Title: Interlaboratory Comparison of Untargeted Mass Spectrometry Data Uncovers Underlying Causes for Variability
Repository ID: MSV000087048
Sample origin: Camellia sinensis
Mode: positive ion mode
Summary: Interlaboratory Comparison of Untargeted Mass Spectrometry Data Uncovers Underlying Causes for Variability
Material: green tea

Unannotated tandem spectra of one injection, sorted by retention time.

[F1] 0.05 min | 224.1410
strong (>30%): 121.0652 165.0549
medium (5-30%): 79.0551 93.0709 97.9688 101.9501 119.0499 166.0565
weak (<5%): 58.0662 60.0797 91.0556 94.0721 122.0735 137.9610 141.9561 149.9016 165.9162 166.0697 167.0560 167.9160 182.9628 190.9327

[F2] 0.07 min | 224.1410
strong (>30%): 93.0696 165.0559
medium (5-30%): 79.0556 97.9709 101.9515 121.0655 166.0575
weak (<5%): 58.0655 60.0803 91.0534 94.0734 119.0483 122.0687 137.9654 141.9324 141.9576 142.9732 153.9122 165.9125 167.9089 167.9198 190.9332

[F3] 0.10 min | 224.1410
strong (>30%): 165.0559
medium (5-30%): 79.0546 93.0706 97.9687 101.9501 121.0654 166.0596
weak (<5%): 58.0661 60.0807 91.0537 94.0734 113.9621 119.0500 122.0684 137.9657 138.9720 141.9333 141.9607 145.9367 165.9098 167.9134 190.9358

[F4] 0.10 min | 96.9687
strong (>30%): 80.9719 80.9794
medium (5-30%): 63.9719 83.2816
weak (<5%): 71.8288

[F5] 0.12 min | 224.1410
strong (>30%): 93.0709 165.0553
medium (5-30%): 58.0657 79.0549 97.9695 101.9515 119.0489 121.0658 166.0594
weak (<5%): 60.0802 77.0380 90.1182 91.0546 99.9678 122.0697 137.9665 138.9711 141.9356 141.9612 165.9150 182.9626 190.9291

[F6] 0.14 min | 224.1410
strong (>30%): 165.0561
medium (5-30%): 79.0547 93.0698 121.0650 166.0600 167.9187
weak (<5%): 60.0803 97.9688 101.9514 119.0502 120.0520 122.0686 137.9659 138.9763 141.9583 142.9596 153.9137 165.9118 167.9095 171.9111 182.9628 190.9359

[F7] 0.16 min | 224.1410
strong (>30%): 93.0704 165.0558
medium (5-30%): 79.0560 97.9685 101.9502 121.0661 166.0589
weak (<5%): 58.0657 60.0818 91.0562 94.0757 113.9644 119.0505 122.0684 137.9669 138.9691 141.9389 141.9591 165.9142 167.9134 168.9523 190.9335

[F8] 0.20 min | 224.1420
strong (>30%): 165.0555
medium (5-30%): 79.0558 93.0700 97.9694 101.9501 121.0659 166.0599
weak (<5%): 58.0645 60.0813 91.0531 94.0734 119.0493 120.0537 137.9652 141.9369 141.9619 145.9282 165.9104 167.0669 167.9152 182.9593 183.9617

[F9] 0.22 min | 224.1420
strong (>30%): 93.0710 165.0549
medium (5-30%): 79.0559 97.9697 101.9504 119.0520 121.0657 141.9602 166.0569 167.9128
weak (<5%): 58.0654 60.0800 91.0537 94.0759 99.9704 120.0553 137.9655 138.9708 163.9025 165.9154 185.9232 190.9354

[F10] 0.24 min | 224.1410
strong (>30%): 93.0703 165.0551
medium (5-30%): 79.0548 97.9685 101.9499 121.0656 166.0597 167.9108
weak (<5%): 58.0655 60.0793 80.0589 91.0541 94.0743 119.0522 122.0677 137.9649 138.9724 141.9365 141.9590 149.9032 182.9612 190.9312

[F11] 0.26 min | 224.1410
strong (>30%): 93.0710 165.0552
medium (5-30%): 58.0655 97.9701 101.9513 121.0656 141.9606 166.0605
weak (<5%): 60.0808 77.0337 79.0542 119.0478 122.0701 137.9662 138.9722 142.9776 151.9257 165.9123 167.9182 182.9611 185.9051 190.9306

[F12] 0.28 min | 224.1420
strong (>30%): 93.0702 121.0653 165.0551
medium (5-30%): 79.0550 97.9730 101.9504 166.0572
weak (<5%): 58.0666 60.0808 91.0569 94.0728 97.9650 113.9632 119.0522 122.0725 137.9652 141.9583 145.9282 165.9154 167.9173 182.9616 190.9328

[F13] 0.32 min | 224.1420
strong (>30%): 121.0652 165.0553
medium (5-30%): 79.0538 93.0700 97.9680 101.9497 141.9589 166.0585
weak (<5%): 58.0674 60.0805 91.0529 94.0725 119.0501 137.9655 138.9732 141.9351 142.9746 149.0279 166.0691 167.9188 182.9644 190.9348

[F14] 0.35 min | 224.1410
strong (>30%): 93.0706 121.0652 165.0558
medium (5-30%): 79.0557 97.9681 101.9502 119.0493 166.0602
weak (<5%): 58.0665 91.0563 94.0741 99.9707 122.0711 137.9692 141.9357 141.9567 142.9724 145.9293 165.9106 167.9144 182.9628 190.9358

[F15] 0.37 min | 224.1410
strong (>30%): 165.0560
medium (5-30%): 79.0558 93.0695 121.0656 138.9705 166.0585 166.9594 182.9629 183.9629
weak (<5%): 58.0646 79.0446 94.0739 101.9499 119.0484 126.9767 140.9678 141.9618 144.9405 163.9822 179.1281 184.9614 186.0423

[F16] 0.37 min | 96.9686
strong (>30%): 82.0144
medium (5-30%): 83.0164
weak (<5%): 56.9665

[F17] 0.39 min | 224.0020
strong (>30%): 165.0551 182.9029
medium (5-30%): 79.0543 91.0543 93.0697 101.9522 121.0666 138.9131 138.9724 166.0597 181.9023 182.9626 183.9649 184.9614 200.9758
weak (<5%): 58.0654 97.9690 108.9622 122.0649 142.9481 154.9081 166.9608

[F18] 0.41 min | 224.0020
strong (>30%): 90.9773
medium (5-30%): 93.0704 121.0659 158.9643 165.0548
weak (<5%): 58.0656 79.0547 91.9800 119.0494 122.0687 166.0585 182.9027

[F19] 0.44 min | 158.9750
strong (>30%): 98.0610 116.0710
medium (5-30%): 80.0508 96.9613 97.9694 116.9245 117.9360 126.0574 144.0663
weak (<5%): 60.0447 70.0616 84.0419 84.9627 90.9770 92.0039 100.9322 106.9938 113.9630 114.9664 127.0572 128.0236 141.9599

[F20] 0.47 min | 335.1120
strong (>30%): 98.9838 112.0768 129.0513 135.1173 143.9520 145.9758 146.0103 169.9670 172.9506 173.9614 199.9762 203.0493 203.0594 209.1088 211.0298 231.0049 231.1527 251.0296 272.0620 294.0106 308.0166 317.0816

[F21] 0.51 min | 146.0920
strong (>30%): 108.0170 108.0449
medium (5-30%): 82.0655 99.0124 100.0764 114.9869 128.0715
weak (<5%): 55.0526 74.0246 79.0211 83.0681 87.0451 90.0054 99.9996 101.0071 101.0799 105.9817 109.0486 129.0133 131.0094 134.9208 138.0193

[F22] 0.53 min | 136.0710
strong (>30%): 86.0046 97.9942 98.9613 107.0018 108.0177 116.0065
medium (5-30%): 58.9885 76.9985 79.0226 83.0504 90.0071 90.9904 92.0480 99.0094 107.9986 108.0452 108.9970 109.0143 111.0462 117.0055 119.0355 119.0428

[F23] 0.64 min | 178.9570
strong (>30%): 79.0219 97.9698 97.9956 107.0008 116.0061 134.9563 139.0007 141.9614
medium (5-30%): 67.9916 76.9975 84.9578 86.0036 98.9720 100.9324 107.9992 110.9731 112.9957 117.0036 118.0018 120.9896 135.9611 140.0137

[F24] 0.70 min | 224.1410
strong (>30%): 93.0700 121.0654 165.0551
medium (5-30%): 79.0545 146.9968 166.0578
weak (<5%): 58.0657 60.0813 91.0547 94.0751 103.0551 119.0483 122.0692 133.9478 134.9558 148.9554 148.9942 150.9522 167.0622 178.9457

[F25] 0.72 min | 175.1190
strong (>30%): 84.0449 107.0004 116.0061 158.0812
medium (5-30%): 67.9948 76.9983 97.9943 107.9979 117.0049 129.1028 130.0503 134.9558 137.0039 159.0830
weak (<5%): 79.0220 85.0467 86.0017 86.0094 98.9950 99.9933 130.0860 137.9981

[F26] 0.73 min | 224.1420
strong (>30%): 121.0665 165.0554
medium (5-30%): 79.0552 93.0702 119.0488 145.0174 146.9956 148.9556 150.9525 166.0580 209.0383
weak (<5%): 58.0646 60.0820 100.9921 101.9512 120.9928 122.0691 133.9501 147.0461 165.0132 178.9493 209.1223

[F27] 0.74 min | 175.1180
strong (>30%): 97.9946 107.0014 116.0064
medium (5-30%): 76.9979 79.0218 86.0029 107.9982 117.0055 134.9567 137.0043 138.0020 158.0771
weak (<5%): 56.9645 84.0445 99.9862 108.9931 116.9682 129.1021 130.0502 146.0102 158.0890 175.1142

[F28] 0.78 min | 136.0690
strong (>30%): 97.9943 98.9619 107.0008 116.0061
medium (5-30%): 67.9926 76.9992 86.0040 96.9588 98.9933 106.9918 108.0142 108.9962 117.0056 119.0372
weak (<5%): 74.9748 77.9949 79.0252 83.0631 94.0431 97.0000 107.9918 107.9997

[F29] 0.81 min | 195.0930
strong (>30%): 133.9497 138.0669
medium (5-30%): 110.0720 113.9649 115.9379 118.9256 134.9562 139.0700
weak (<5%): 72.9366 79.0214 105.9172 107.0005 110.9761 114.9509 132.9601 135.0436 135.9566 136.9319 136.9568 152.9510 156.9802 178.9460

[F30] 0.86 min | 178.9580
strong (>30%): 97.9695 97.9936 107.0014 116.0064 134.9575 139.0011
medium (5-30%): 56.9414 76.9970 84.9613 86.0038 90.9805 95.9733 98.9628 98.9905 100.9314 108.9968 113.9677 117.0045 118.0030 120.9894 141.9586 151.0393

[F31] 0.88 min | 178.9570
strong (>30%): 97.9692 97.9940 107.0007 116.0057 134.9581 139.0005
medium (5-30%): 56.9406 67.9940 76.9967 79.0198 84.9601 86.0038 95.9751 98.9591 98.9737 100.9313 117.0056 120.9916 140.9958 141.9591 157.0124 164.0714

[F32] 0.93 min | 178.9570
strong (>30%): 97.9688 97.9938 107.0005 116.0062 134.9568 139.0002 141.9592
medium (5-30%): 77.0002 79.0225 84.9601 86.0042 90.9801 95.9749 98.9609 100.9314 107.0219 108.0004 113.9648 117.0042 120.9905 137.0024 139.9612

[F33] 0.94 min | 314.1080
strong (>30%): 97.0290 136.0626
medium (5-30%): 137.0630 296.0812
weak (<5%): 98.0324 143.0167 150.9510 153.0185 161.0260 164.0562 178.0733 179.0374 237.9955 248.0775 250.0920 278.0719 297.0869

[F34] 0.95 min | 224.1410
strong (>30%): 165.0545
medium (5-30%): 79.0558 93.0699 101.9516 121.0676 133.9489 146.9964 150.9509 166.0598 178.9465
weak (<5%): 60.0801 79.0209 94.0748 97.9677 119.0513 137.9661 138.9558 141.9573 142.9503 148.9578 153.9147 179.9379

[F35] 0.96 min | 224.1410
strong (>30%): 93.0698 165.0551
medium (5-30%): 62.0179 79.0539 94.0730 97.9702 101.9235 101.9503 121.0661 133.9474 146.9982 148.9566 150.9522 166.0583 178.9440
weak (<5%): 58.0669 105.9396 122.0654 134.9574 165.9135 167.9113 183.9524

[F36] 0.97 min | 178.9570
strong (>30%): 97.9698 97.9941 106.9999 116.0060 120.9900 134.9570 139.0008 141.9592
medium (5-30%): 67.9925 76.9981 79.0238 84.9607 95.9737 98.0030 98.9615 107.0140 107.9979 113.9631 117.0104 137.0012 137.9985 140.9964

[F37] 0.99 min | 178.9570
strong (>30%): 97.9691 97.9949 106.9998 116.0058 134.9577 139.0018 141.9594
medium (5-30%): 61.0103 76.9973 79.0197 84.9607 86.0041 95.9752 98.9624 100.9337 107.9996 108.9951 113.9632 117.0055 120.9904 140.9948 157.0138

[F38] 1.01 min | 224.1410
strong (>30%): 93.0704 165.0549
medium (5-30%): 58.0648 97.9697 101.9491 119.0489 121.0665 146.9972 148.9541 148.9965 150.9487 166.0602
weak (<5%): 60.0812 79.0543 101.9211 101.9571 118.9244 136.9426 141.9438 141.9653 178.9486 186.9433

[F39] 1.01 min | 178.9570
strong (>30%): 97.9690 97.9936 106.9996 116.0068 134.9568 139.0020 141.9589
medium (5-30%): 76.9995 84.9592 86.0036 98.9628 100.9340 107.9992 108.9950 113.9633 117.0027 118.0000 120.9901 137.0012 137.9667 141.0000 157.0089

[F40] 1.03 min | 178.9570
strong (>30%): 97.9688 106.9998 116.0066 139.0006 141.9574
medium (5-30%): 76.9992 79.0219 84.9609 86.0034 95.9760 97.9958 98.9618 100.9329 113.9666 117.0043 120.9906 134.9548 136.9543
weak (<5%): 86.0139 108.9978 135.9565 140.0061

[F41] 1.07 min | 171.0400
strong (>30%): 89.9400 96.9613 107.0135 109.0291 112.9567 125.0246 127.0392 128.9518 130.9677 153.0192
medium (5-30%): 72.9369 81.0338 110.0338 135.0095 154.0215
weak (<5%): 71.9295 97.9639 108.0170 113.9599 128.0431 129.9532 131.9294

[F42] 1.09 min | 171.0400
strong (>30%): 89.9398 96.9621 107.0135 109.0286 112.9564 125.0239 127.0399 128.9520 130.9671 153.0186
medium (5-30%): 71.9295 72.9368 79.0179 81.0326 135.0083 154.0244
weak (<5%): 111.9844 113.9652 114.9533 126.0259 128.0457 129.9533

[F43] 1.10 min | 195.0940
strong (>30%): 133.9493 138.0669
medium (5-30%): 72.9378 110.0718 113.9638 115.9381 118.9253 134.9560 135.0455 139.0699
weak (<5%): 79.0239 105.9192 106.9988 113.9418 125.0722 135.9473 136.0486 136.9325 153.0678 178.9459

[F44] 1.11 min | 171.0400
strong (>30%): 89.9401 96.9614 112.9567 125.0234 127.0386 128.9522 130.9673 153.0190
medium (5-30%): 71.9300 72.9374 81.0330 97.9626 107.0134 109.0284 113.9611 128.9318 131.9297 131.9637 154.0230 171.0384
weak (<5%): 89.0693 110.0311

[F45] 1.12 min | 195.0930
strong (>30%): 118.9260 133.9492 138.0666
medium (5-30%): 72.9377 79.0226 110.0726 113.9641 115.9386 134.9563 135.0448
weak (<5%): 61.0115 94.9658 101.9205 105.9170 114.9469 116.0062 119.9234 135.9452 136.9366 139.0641 139.0758 155.9716

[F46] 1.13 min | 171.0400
strong (>30%): 89.9403 96.9617 112.9563 128.9512 130.9670
medium (5-30%): 71.9288 72.9391 90.9042 97.9632 107.0136 109.0274 111.9873 113.9624 125.0231 127.0390 128.9323 129.9542 131.9317 153.0194
weak (<5%): 87.9048 114.9705 154.0218

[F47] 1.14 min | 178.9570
strong (>30%): 97.9695 107.0000 116.0071 134.9558 139.0003 141.9593
medium (5-30%): 76.9983 79.0230 84.9604 95.9738 97.9948 98.9619 100.9334 113.9630 120.9897 137.9609 137.9973 139.9597 140.0050 157.0103 162.9754
weak (<5%): 99.9921

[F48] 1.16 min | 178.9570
strong (>30%): 97.9691 107.0013 116.0053 139.0017 141.9593
medium (5-30%): 56.9421 79.0225 84.9602 86.0063 95.9750 97.9967 98.9629 99.9901 100.9327 108.9946 113.9617 120.9916 134.9560 138.0016 140.9655 140.9995 157.0095

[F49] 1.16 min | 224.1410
strong (>30%): 121.0653 165.0550
medium (5-30%): 79.0552 93.0708 97.9677 101.9500 119.0504 140.9640 146.9949 148.9577 150.9509 166.0594
weak (<5%): 58.0658 77.0396 94.0744 101.9221 141.9604 143.0263 154.9975 165.9153 178.9477 182.9663

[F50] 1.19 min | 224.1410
strong (>30%): 93.0703 165.0555
medium (5-30%): 97.9694 101.9501 121.0660 140.9635 141.9608 166.0569
weak (<5%): 58.0651 60.0816 79.0207 79.0543 91.0531 113.9647 122.0657 133.9491 139.0363 142.9406 146.9955 148.9576 182.9658 187.0143

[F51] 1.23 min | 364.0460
strong (>30%): 141.9737 143.9896 187.9775 203.9938 204.9968 214.0281 222.0007 242.0237 248.9862 286.0127
medium (5-30%): 141.9889 150.9537 185.0421 186.0000 188.9637 188.9733 196.0164 203.0527 230.9156 249.9881 250.0024 266.0432

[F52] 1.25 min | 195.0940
strong (>30%): 118.9261 133.9492 138.0667
medium (5-30%): 72.9379 110.0720 113.9637 115.9381 134.9566 135.0444 135.9463 139.0677 155.0016
weak (<5%): 79.0197 92.9658 105.9157 107.0003 107.0479 114.9479 114.9640 136.9319 136.9413 155.9746

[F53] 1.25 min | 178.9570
strong (>30%): 97.9692 107.0000 116.0072 134.9562 139.0014 141.9595
medium (5-30%): 78.9958 84.9575 86.0038 95.9716 97.9959 98.9634 98.9738 100.9324 113.9661 120.9902 137.9646 139.9628 140.9640 140.9964 149.0222 165.0174

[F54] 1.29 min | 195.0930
strong (>30%): 133.9494 138.0667
medium (5-30%): 72.9380 113.9637 115.9385 118.9253 134.9571 135.0454 136.9362 139.0686 163.0847 181.0959
weak (<5%): 71.9507 79.0221 94.9669 100.9112 110.0705 114.9474 132.9438 136.9262 150.9498 155.9686

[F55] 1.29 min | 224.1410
strong (>30%): 93.0703 165.0555
medium (5-30%): 79.0561 97.9700 101.9486 121.0651 133.9474 141.9592 146.9967 166.0579
weak (<5%): 91.0528 94.0718 102.9285 113.9614 118.9206 119.0521 122.0693 137.9607 148.9590 150.9563 182.9634 188.9905

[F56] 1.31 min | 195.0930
strong (>30%): 133.9496 138.0670
medium (5-30%): 72.9363 113.9641 115.9390 118.9247 134.9549 135.0439 139.0697
weak (<5%): 61.0112 79.0221 105.9158 108.9613 110.0723 114.9486 135.9428 136.0480 136.9330 155.9753 162.9152 163.0862 181.0994

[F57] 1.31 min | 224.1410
strong (>30%): 93.0701 165.0554
medium (5-30%): 79.0548 97.9706 101.9496 121.0654 141.9594 148.9557 166.0576
weak (<5%): 58.0656 62.0221 94.0734 116.0716 119.0519 122.0687 133.9476 136.9378 138.9705 146.9952 164.9848 165.9111 167.0605

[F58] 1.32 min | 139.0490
strong (>30%): 86.0055 98.9608 100.9578 102.0128 111.0449
medium (5-30%): 60.9865 65.0392 76.9983 79.0201 80.9462 83.0503 93.0352 96.9620 97.9658 97.9905 98.9828 99.9593 107.0011 107.9970 116.0056 121.0285 121.9745

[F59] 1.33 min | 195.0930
strong (>30%): 133.9493 138.0668
medium (5-30%): 72.9366 113.9642 115.9386 118.9258 134.9575 135.0457 135.9457 139.0702
weak (<5%): 79.0209 81.9495 100.9136 105.9187 110.0721 113.9409 114.9489 120.9196 132.9595 136.9308 155.9754 178.9493

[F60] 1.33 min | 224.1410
strong (>30%): 165.0550
medium (5-30%): 79.0541 93.0693 97.9689 101.9236 101.9500 121.0652 146.9961 148.9595 165.0216 166.0631
weak (<5%): 62.0184 78.0120 91.0571 94.0750 119.0495 123.0746 138.9740 150.9489 150.9586 183.9628 207.0334

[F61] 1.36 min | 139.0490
strong (>30%): 76.9987 98.9614 100.9565 102.0132 107.0014
medium (5-30%): 60.9877 67.9940 77.9975 79.0205 80.9457 86.0045 93.0345 94.0264 95.0089 97.9695 97.9929 98.9834 101.9612 111.0436 111.9879 116.0058 121.9683

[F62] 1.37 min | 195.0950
strong (>30%): 133.9486 138.0676
medium (5-30%): 72.9370 110.0722 113.9643 115.9389 118.9256 134.9556 135.0444 139.0705 180.0647
weak (<5%): 79.0199 92.9663 94.9662 105.9159 111.9888 114.9481 132.9592 135.9452 136.9313 138.9516 155.9751

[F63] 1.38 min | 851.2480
strong (>30%): 409.0923
medium (5-30%): 123.0440 273.0419 275.0565 395.1139 410.0931 411.1097 421.0859 423.0656 424.0795 425.0814 541.1147 545.1066 559.1212 563.1246 564.1248 681.1528 699.1678 700.1753
weak (<5%): 245.0805 560.1240 682.1584
